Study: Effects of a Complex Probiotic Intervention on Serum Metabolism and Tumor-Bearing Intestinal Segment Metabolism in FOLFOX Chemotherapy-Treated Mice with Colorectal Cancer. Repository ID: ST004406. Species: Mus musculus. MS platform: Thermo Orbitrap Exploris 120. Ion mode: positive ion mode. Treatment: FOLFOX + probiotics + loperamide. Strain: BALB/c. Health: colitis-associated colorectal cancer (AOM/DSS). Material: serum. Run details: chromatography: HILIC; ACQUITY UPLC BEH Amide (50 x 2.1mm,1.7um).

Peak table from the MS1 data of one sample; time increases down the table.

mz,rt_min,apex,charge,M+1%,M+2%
1086.087,1.27,2.1e5,-,-,-
132.677,1.27,2.0e5,-,-,-
666.055,1.27,1.9e5,-,-,-
1114.084,1.27,1.9e5,-,-,-
1069.085,1.27,1.8e5,-,-,-
723.532,1.27,1.7e5,-,-,-
1030.089,1.27,1.7e5,-,-,-
1109.593,1.27,1.5e5,-,-,-
747.088,1.27,1.5e5,-,-,-
132.899,1.27,1.5e5,-,-,-
1029.090,1.27,1.3e5,-,-,-
996.415,1.27,1.3e5,-,-,-
90.055,1.27,1.2e5,-,-,-
1090.077,1.27,1.2e5,-,-,-
80.118,1.27,1.0e5,-,-,-
554.057,1.28,2.2e6,1,57,36
819.073,1.28,1.5e6,-,-,-
1116.583,1.28,4.8e5,-,-,-
1033.083,1.28,4.8e5,-,-,-
1199.086,1.28,3.9e5,-,-,-
685.204,1.28,2.5e5,-,-,-
880.065,1.28,2.3e5,-,-,-
868.082,1.28,1.7e5,-,-,-
371.167,1.28,1.6e5,-,-,-
601.070,1.28,1.6e5,-,-,-
132.455,1.28,1.6e5,-,-,-
1113.086,1.28,1.5e5,-,-,-
724.013,1.28,1.4e5,-,-,-
986.069,1.28,1.3e5,-,-,-
152.022,1.28,1.2e5,-,-,-
133.121,1.28,9.7e4,-,-,-
984.073,1.30,3.4e5,-,-,-
136.048,1.30,3.0e5,-,-,-
610.056,1.30,2.0e5,-,-,-
343.295,1.30,1.7e5,-,-,-
980.578,1.30,1.5e5,1,90,90
813.082,1.30,1.2e5,-,-,-
313.078,1.30,9.6e4,-,-,-
114.070,1.31,9.6e5,-,-,-
473.554,1.31,2.3e5,-,-,-
1088.749,1.31,2.1e5,-,-,-
259.092,1.31,1.9e5,-,-,-
908.743,1.31,1.7e5,-,-,-
1038.075,1.31,1.5e5,1,101,-
910.740,1.31,1.1e5,-,-,-
258.108,1.32,6.1e5,-,-,-
419.552,1.32,4.7e5,-,-,-
712.569,1.32,2.5e5,-,-,-
472.555,1.32,1.8e5,-,-,-
112.050,1.33,8.0e5,-,-,-
926.078,1.33,1.7e5,-,-,-
1115.081,1.33,1.7e5,1,94,-
819.738,1.33,1.5e5,-,-,-
307.108,1.33,1.1e5,-,-,-
143.082,1.34,2.0e5,-,-,-
982.741,1.34,1.2e5,-,-,-
725.049,1.34,1.2e5,-,-,-
270.112,1.34,1.0e5,-,-,-
263.103,1.35,1.1e6,1,14,-
456.405,1.35,1.4e5,-,-,-
928.076,1.35,1.3e5,-,-,-
367.547,1.35,8.1e4,-,-,-
1087.419,1.36,1.6e5,-,-,-
416.556,1.36,1.4e5,-,-,-
758.223,1.36,1.3e5,-,-,-
555.556,1.36,1.1e5,-,-,-
179.064,1.36,9.2e4,-,-,-
995.749,1.36,8.5e4,-,-,-
85.028,1.38,1.8e5,-,-,-
303.232,1.38,1.4e5,-,-,-
231.088,1.38,1.1e5,-,-,-
903.577,1.38,8.3e4,-,-,-
999.744,1.39,2.4e5,-,-,-
999.078,1.39,2.0e5,-,-,-
506.324,1.39,1.8e5,-,-,-
910.074,1.39,1.7e5,-,-,-
142.086,1.39,1.7e5,-,-,-
482.324,1.39,1.4e5,-,-,-
299.200,1.39,1.4e5,-,-,-
205.086,1.39,9.9e4,-,-,-
472.342,1.39,9.7e4,-,-,-
454.389,1.41,2.2e5,-,-,-
925.079,1.41,1.5e5,-,-,-
388.269,1.41,1.1e5,-,-,-
981.579,1.41,1.0e5,-,-,-
450.359,1.42,2.6e5,-,-,-
818.408,1.42,1.0e5,-,-,-
448.342,1.43,2.4e6,1,31,-
778.595,1.43,2.0e5,-,-,-
927.076,1.43,1.9e5,-,-,-
190.061,1.43,1.3e5,-,-,-
265.118,1.43,1.1e5,-,-,-
1085.420,1.43,9.4e4,-,-,-
452.373,1.44,2.3e5,-,-,-
1068.419,1.44,1.3e5,-,-,-
226.082,1.45,3.3e6,1,10,-
208.072,1.45,2.0e5,-,-,-
204.086,1.45,1.9e5,-,-,-
910.742,1.45,9.5e4,-,-,-
1087.086,1.45,8.8e4,-,-,-
87.044,1.46,2.3e5,-,-,-
154.168,1.46,2.2e5,-,-,-
997.083,1.46,1.7e5,-,-,-
212.113,1.46,1.1e5,-,-,-
1194.589,1.46,9.8e4,-,-,-
90.410,1.47,1.0e6,-,-,-
908.078,1.47,1.4e5,-,-,-
238.107,1.48,1.1e5,-,-,-
861.683,1.48,1.1e5,-,-,-
428.374,1.49,1.7e6,1,31,-
834.655,1.49,7.5e5,-,-,-
775.574,1.49,7.0e5,1,56,-
831.637,1.49,6.9e5,1,51,-
840.702,1.49,2.1e5,-,-,-
827.602,1.49,1.7e5,1,56,-
981.409,1.49,1.6e5,-,-,-
90.410,1.51,1.8e6,-,-,-
90.521,1.51,9.5e5,-,-,-
90.186,1.51,7.3e5,-,-,-
89.514,1.51,4.7e5,-,-,-
777.590,1.51,3.2e5,-,-,-
89.625,1.51,2.4e5,-,-,-
290.129,1.51,1.9e5,-,-,-
295.227,1.51,1.4e5,-,-,-
273.102,1.51,1.3e5,-,-,-
279.093,1.51,1.1e5,-,-,-
170.970,1.51,8.8e4,-,-,-
803.606,1.52,2.7e6,1,50,-
116.045,1.52,1.3e6,-,-,-
446.326,1.52,2.3e5,-,-,-
841.715,1.52,2.1e5,-,-,-
88.051,1.52,1.2e5,-,-,-
1071.083,1.52,1.2e5,-,-,-
89.290,1.52,1.2e5,-,-,-
364.220,1.52,1.2e5,-,-,-
801.588,1.52,1.2e5,-,-,-
833.652,1.53,1.3e6,-,-,-
839.700,1.53,3.6e5,-,-,-
791.605,1.53,3.0e5,1,63,-
176.078,1.53,2.9e5,-,-,-
181.033,1.53,1.4e5,-,-,-
412.342,1.53,1.4e5,-,-,-
218.989,1.53,8.4e4,-,-,-
203.015,1.54,2.6e5,-,-,-
137.046,1.54,8.5e4,-,-,-
821.735,1.54,7.8e4,-,-,-
166.072,1.55,1.6e6,1,6,-
422.326,1.55,3.5e5,-,-,-
414.358,1.55,2.2e5,-,-,-
116.107,1.56,5.9e5,-,-,-
829.620,1.56,2.9e5,1,68,-
842.718,1.56,1.3e5,-,-,-
819.637,1.56,1.1e5,-,-,-
823.666,1.56,1.0e5,-,-,-
167.081,1.56,8.7e4,-,-,-
610.056,1.56,8.3e4,-,-,-
105.090,1.56,7.6e4,-,-,-
89.738,1.57,8.1e5,-,-,-
89.849,1.57,4.0e5,-,-,-
1088.082,1.57,2.3e5,-,-,-
997.746,1.57,1.7e5,-,-,-
277.216,1.57,1.3e5,-,-,-
820.638,1.57,1.1e5,-,-,-
1030.088,1.57,1.1e5,-,-,-
90.297,1.58,8.7e5,-,-,-
825.684,1.58,4.4e5,1,53,-
730.733,1.58,1.3e5,-,-,-
423.330,1.58,1.3e5,-,-,-
498.058,1.58,1.1e5,-,-,-
271.092,1.59,6.2e5,-,-,-
793.621,1.59,6.0e5,1,49,-
90.066,1.59,3.7e5,-,-,-
357.347,1.59,1.2e5,-,-,-
997.083,1.59,1.1e5,-,-,-
853.641,1.59,9.6e4,-,-,-
398.326,1.61,2.5e6,1,25,-
133.072,1.61,1.6e6,-,-,-
827.701,1.61,1.1e6,1,61,14
813.604,1.61,6.1e5,1,48,-
155.054,1.61,2.9e5,-,-,-
813.554,1.61,2.7e5,1,49,-
910.074,1.61,1.4e5,-,-,-
1070.416,1.61,1.3e5,-,-,-
813.526,1.61,1.2e5,-,-,-
925.080,1.61,9.6e4,-,-,-
102.128,1.62,3.1e6,-,-,-
813.583,1.62,6.4e5,-,-,-
812.572,1.62,1.4e5,-,-,-
838.683,1.62,1.2e5,-,-,-
346.999,1.62,8.0e4,-,-,-
810.655,1.63,3.0e6,-,-,-
90.521,1.63,2.4e6,-,-,-
90.186,1.63,2.1e6,-,-,-
90.297,1.63,1.0e6,-,-,-
813.763,1.63,7.4e5,1,49,-
813.784,1.63,7.3e5,1,50,-
90.633,1.63,5.7e5,-,-,-
464.386,1.63,3.3e5,-,-,-
813.813,1.63,2.2e5,1,52,-
151.061,1.63,2.0e5,-,-,-
908.743,1.63,1.5e5,-,-,-
812.750,1.63,1.2e5,-,-,-
90.744,1.63,9.9e4,-,-,-
279.232,1.63,9.6e4,-,-,-
120.065,1.63,7.9e4,-,-,-
205.086,1.64,9.5e4,-,-,-
203.423,1.64,8.8e4,-,-,-
194.070,1.64,8.1e4,-,-,-
130.065,1.65,4.8e5,-,-,-
803.691,1.65,1.9e5,-,-,-
121.032,1.65,1.6e5,-,-,-
822.652,1.65,1.4e5,-,-,-
386.326,1.66,2.0e5,-,-,-
139.050,1.66,1.2e5,-,-,-
144.065,1.67,2.0e5,-,-,-
88.112,1.67,1.7e5,-,-,-
208.097,1.68,1.8e6,-,-,-
128.071,1.68,4.2e5,-,-,-
168.032,1.68,4.0e5,-,-,-
126.022,1.68,3.3e5,-,-,-
79.230,1.69,2.0e6,-,-,-
79.452,1.69,1.6e6,-,-,-
79.008,1.69,1.5e6,-,-,-
77.951,1.69,1.2e6,-,-,-
735.994,1.69,1.1e6,-,-,-
480.277,1.69,8.1e5,-,-,-
447.051,1.69,7.5e5,-,-,-
214.086,1.69,6.8e5,-,-,-
394.295,1.69,6.1e5,-,-,-
100.039,1.69,5.4e5,-,-,-
358.980,1.69,4.4e5,-,-,-
345.002,1.69,4.3e5,-,-,-
360.977,1.69,4.1e5,-,-,-
166.086,1.69,3.7e5,-,-,-
220.108,1.69,3.6e5,-,-,-
84.044,1.69,3.1e5,-,-,-
114.055,1.69,3.0e5,-,-,-
130.050,1.69,2.7e5,-,-,-
180.088,1.69,2.1e5,-,-,-
797.653,1.71,3.2e6,1,43,-
141.999,1.71,3.0e6,-,-,-
781.620,1.71,3.0e6,1,40,-
102.128,1.71,2.9e6,1,9,-
81.066,1.71,2.5e6,-,-,-
835.664,1.71,2.3e6,1,53,-
87.295,1.71,1.5e6,-,-,-
118.032,1.71,1.4e6,-,-,-
396.311,1.71,1.3e6,1,35,-
112.050,1.71,1.3e6,-,-,-
733.995,1.71,1.2e6,-,-,-
803.662,1.71,1.2e6,1,47,-
84.181,1.71,1.0e6,-,-,-
769.615,1.71,1.0e6,-,-,-
731.999,1.71,8.3e5,-,-,-
159.076,1.71,7.9e5,-,-,-
87.407,1.71,7.5e5,-,-,-
902.572,1.71,7.2e5,-,-,-
581.439,1.71,7.1e5,-,-,-
737.990,1.71,7.0e5,-,-,-
88.853,1.71,6.9e5,-,-,-
84.405,1.71,6.9e5,-,-,-
312.130,1.71,5.4e5,-,-,-
87.071,1.71,5.3e5,-,-,-
762.592,1.71,5.1e5,-,-,-
606.448,1.71,5.1e5,-,-,-
84.292,1.71,5.0e5,-,-,-
741.593,1.71,4.6e5,-,-,-
814.586,1.71,3.9e5,-,-,-
203.082,1.71,3.8e5,-,-,-
156.984,1.71,3.8e5,-,-,-
88.964,1.71,3.7e5,-,-,-
87.519,1.71,3.4e5,-,-,-
83.957,1.71,3.2e5,-,-,-
821.653,1.71,3.2e5,-,-,-
562.424,1.71,3.0e5,-,-,-
122.071,1.71,2.4e5,-,-,-
753.589,1.72,3.0e6,1,44,-
787.605,1.72,2.4e6,-,-,-
769.560,1.72,1.8e6,1,56,-
536.406,1.72,1.8e6,1,34,-
851.637,1.72,1.7e6,1,51,-
751.574,1.72,1.6e6,1,49,-
115.086,1.72,1.4e6,-,-,-
810.602,1.72,1.3e6,1,30,-
677.562,1.72,1.3e6,-,-,-
767.543,1.72,1.2e6,-,-,-
81.177,1.72,1.1e6,-,-,-
784.585,1.72,1.1e6,-,-,-
166.072,1.72,1.0e6,-,-,-
779.603,1.72,1.0e6,-,-,-
392.279,1.72,7.2e5,-,-,-
708.597,1.72,6.0e5,-,-,-
808.583,1.72,5.3e5,-,-,-
358.295,1.72,5.3e5,-,-,-
720.600,1.72,4.5e5,-,-,-
789.620,1.72,3.8e5,-,-,-
84.081,1.72,3.5e5,-,-,-
763.521,1.72,3.1e5,-,-,-
82.847,1.72,3.0e5,-,-,-
80.842,1.72,2.8e5,-,-,-
176.038,1.72,2.6e5,-,-,-
298.114,1.73,1.7e6,-,-,-
281.149,1.73,9.3e5,-,-,-
777.494,1.73,8.1e5,1,55,-
806.570,1.73,7.9e5,-,-,-
1076.840,1.73,6.3e5,2,87,-
600.403,1.73,4.6e5,-,-,-
81.513,1.73,4.3e5,-,-,-
862.628,1.73,4.2e5,-,-,-
436.354,1.73,4.2e5,-,-,-
761.523,1.73,3.9e5,-,-,-
99.092,1.73,3.3e5,-,-,-
81.401,1.74,2.3e6,-,-,-
782.567,1.74,1.6e6,1,45,-
173.071,1.74,9.3e5,-,-,-
1084.824,1.74,7.4e5,2,139,-
739.575,1.74,7.4e5,1,50,-
79.844,1.74,4.2e5,-,-,-
110.071,1.74,2.0e5,-,-,-
368.279,1.75,3.1e6,1,22,-
1065.851,1.75,1.6e6,2,109,-
699.540,1.75,1.1e6,-,-,-
596.369,1.75,1.1e6,-,-,-
714.563,1.75,1.0e6,-,-,-
79.733,1.75,9.6e5,-,-,-
82.393,1.75,9.2e5,-,-,-
126.066,1.75,9.0e5,-,-,-
781.552,1.75,7.4e5,-,-,-
726.056,1.75,6.1e5,-,-,-
998.728,1.75,4.2e5,-,-,-
274.274,1.75,4.2e5,-,-,-
82.504,1.75,4.0e5,-,-,-
183.068,1.75,4.0e5,-,-,-
785.593,1.75,3.6e5,-,-,-
218.092,1.75,3.4e5,-,-,-
727.518,1.76,1.6e6,1,39,-
687.542,1.76,1.5e6,1,57,-
80.618,1.76,1.1e6,-,-,-
371.264,1.76,1.1e6,2,66,-
78.510,1.76,1.1e6,-,-,-
155.174,1.76,7.3e5,-,-,-
176.018,1.76,7.0e5,-,-,-
703.860,1.76,5.6e5,-,-,-
122.081,1.76,4.1e5,-,-,-
526.430,1.76,3.1e5,-,-,-
174.128,1.76,3.0e5,-,-,-
722.546,1.77,3.0e6,2,64,-
739.513,1.77,2.9e6,1,38,-
182.048,1.77,1.5e6,-,-,-
175.896,1.77,9.5e5,-,-,-
1073.833,1.77,8.9e5,2,141,-
713.557,1.77,8.4e5,-,-,-
329.316,1.77,7.6e5,-,-,-
302.215,1.77,7.1e5,-,-,-
801.540,1.77,6.1e5,-,-,-
80.729,1.77,5.4e5,-,-,-
176.146,1.77,4.6e5,-,-,-
843.662,1.77,4.6e5,-,-,-
558.353,1.77,4.5e5,-,-,-
410.290,1.77,4.2e5,-,-,-
811.600,1.77,4.2e5,-,-,-
97.076,1.77,3.4e5,-,-,-
704.642,1.78,3.3e6,-,-,-
76.730,1.78,2.6e6,-,-,-
636.496,1.78,1.2e6,-,-,-
174.102,1.78,9.5e5,-,-,-
986.228,1.78,7.4e5,-,-,-
721.541,1.78,6.1e5,2,115,-
610.184,1.78,5.4e5,-,-,-
136.086,1.78,3.7e5,-,-,-
154.079,1.78,3.2e5,-,-,-
508.376,1.79,3.1e6,1,45,-
711.542,1.79,2.0e6,1,55,-
643.430,1.79,7.0e5,-,-,-
76.841,1.79,5.2e5,-,-,-
267.134,1.79,4.7e5,-,-,-
814.638,1.79,4.4e5,-,-,-
142.086,1.79,3.0e5,-,-,-
590.321,1.80,3.4e6,-,-,-
606.296,1.80,3.0e6,-,-,-
1135.670,1.80,2.1e6,1,66,-
634.481,1.80,1.1e6,1,60,-
1081.717,1.80,9.0e5,-,-,-
114.091,1.80,5.7e5,-,-,-
226.159,1.80,4.7e5,-,-,-
131.081,1.80,3.5e5,-,-,-
75.061,1.82,1.9e6,-,-,-
247.108,1.82,1.8e6,-,-,-
590.381,1.82,1.7e6,1,52,-
300.199,1.82,1.4e6,-,-,-
622.479,1.82,1.1e6,-,-,-
118.634,1.82,7.9e5,-,-,-
646.420,1.82,7.1e5,-,-,-
75.172,1.82,7.1e5,-,-,-
697.525,1.82,6.5e5,-,-,-
713.498,1.82,5.3e5,-,-,-
482.352,1.82,5.2e5,-,-,-
130.159,1.82,3.2e5,-,-,-
494.361,1.83,3.4e6,1,29,-
536.371,1.83,2.7e6,-,-,-
